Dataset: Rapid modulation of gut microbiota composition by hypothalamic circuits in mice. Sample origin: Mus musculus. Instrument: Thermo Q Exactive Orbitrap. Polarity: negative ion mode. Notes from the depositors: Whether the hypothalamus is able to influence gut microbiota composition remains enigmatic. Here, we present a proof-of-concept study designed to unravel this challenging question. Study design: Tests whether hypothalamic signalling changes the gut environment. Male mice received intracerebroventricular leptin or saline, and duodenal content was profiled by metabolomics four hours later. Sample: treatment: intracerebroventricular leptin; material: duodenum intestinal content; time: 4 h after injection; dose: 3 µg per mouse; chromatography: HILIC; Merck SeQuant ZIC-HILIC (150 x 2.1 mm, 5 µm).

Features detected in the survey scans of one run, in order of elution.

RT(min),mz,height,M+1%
19.45,136.036,4.1e4,-
19.45,137.037,3.8e4,-
19.45,170.885,3.1e4,-
19.50,90.990,1.3e5,-
19.50,91.018,9.6e4,-
19.50,209.950,6.1e4,-
19.50,142.997,4.5e4,-
19.50,127.941,3.6e4,-
19.50,171.007,3.1e4,-
19.50,126.906,2.9e4,-
19.50,196.921,2.0e4,-
19.56,75.009,4.7e5,-
19.56,98.026,6.3e4,-
19.56,255.822,5.0e4,-
19.56,155.875,4.5e4,-
19.56,394.891,4.0e4,-
19.56,153.901,3.4e4,-
19.56,144.925,3.4e4,-
19.56,187.942,2.7e4,-
19.56,286.951,2.5e4,-
19.61,90.981,4.2e5,-
19.61,231.944,1.0e5,-
19.61,214.954,2.7e4,-
19.66,102.021,5.2e4,-
19.66,238.932,4.5e4,-
19.66,187.872,3.5e4,-
19.66,177.906,2.5e4,-
19.72,241.899,5.2e5,-
19.72,248.960,1.2e5,-
19.72,168.888,1.0e5,-
19.72,182.998,1.0e5,-
19.72,104.955,7.7e4,-
19.72,204.925,6.0e4,-
19.72,239.904,5.2e4,-
19.72,209.920,5.0e4,-
19.72,248.887,4.8e4,-
19.72,182.897,3.6e4,-
19.72,143.036,3.3e4,-
19.72,325.239,3.0e4,-
19.77,91.028,4.1e5,-
19.77,316.948,4.3e4,-
19.77,216.884,3.3e4,-
19.77,160.045,2.8e4,-
19.82,90.980,2.7e5,-
19.82,93.010,4.8e4,-
19.82,282.940,3.6e4,-
19.82,264.934,2.6e4,-
19.88,143.866,1.0e5,-
19.88,423.275,6.0e4,-
19.88,113.026,5.4e4,-
19.88,157.884,4.0e4,-
19.88,315.834,3.6e4,-
19.88,163.930,3.5e4,-
19.93,159.880,4.6e5,-
19.93,161.877,2.9e5,-
19.93,122.896,1.2e5,-
19.93,146.984,7.6e4,-
19.93,316.921,4.2e4,-
19.93,173.966,3.1e4,-
19.93,191.863,2.9e4,-
19.93,217.878,2.6e4,-
19.93,201.125,2.4e4,-
19.93,177.041,2.2e4,-
19.93,169.088,2.0e4,-
19.98,188.950,7.4e4,-
19.98,243.010,3.9e4,-
19.98,302.942,3.3e4,-
19.98,289.902,3.0e4,-
19.98,171.948,2.4e4,-
20.04,243.899,2.0e5,-
20.04,141.869,1.9e5,-
20.04,212.885,1.9e5,-
20.04,188.896,4.8e4,-
20.04,124.892,4.6e4,-
20.04,257.819,4.6e4,-
20.04,187.935,4.3e4,-
20.04,333.938,4.3e4,-
20.09,191.856,5.7e5,-
20.09,185.867,3.2e5,-
20.09,91.027,1.5e5,-
20.09,117.057,7.9e4,-
20.09,240.911,7.4e4,-
20.09,124.985,6.7e4,-
20.09,178.921,4.6e4,-
20.09,343.894,4.4e4,-
20.09,226.910,4.0e4,-
20.15,160.898,3.9e4,-
20.15,135.922,3.2e4,-
20.20,96.010,5.7e4,-
20.20,206.922,4.5e4,-
20.20,176.844,3.4e4,-
20.20,90.911,3.0e4,-
20.25,213.884,2.8e5,-
20.25,188.862,2.2e5,-
20.25,240.902,1.8e5,-
20.25,257.919,6.5e4,-
20.25,130.993,4.9e4,-
20.25,146.029,3.8e4,-
20.31,189.932,3.3e5,-
20.31,186.865,1.7e5,-
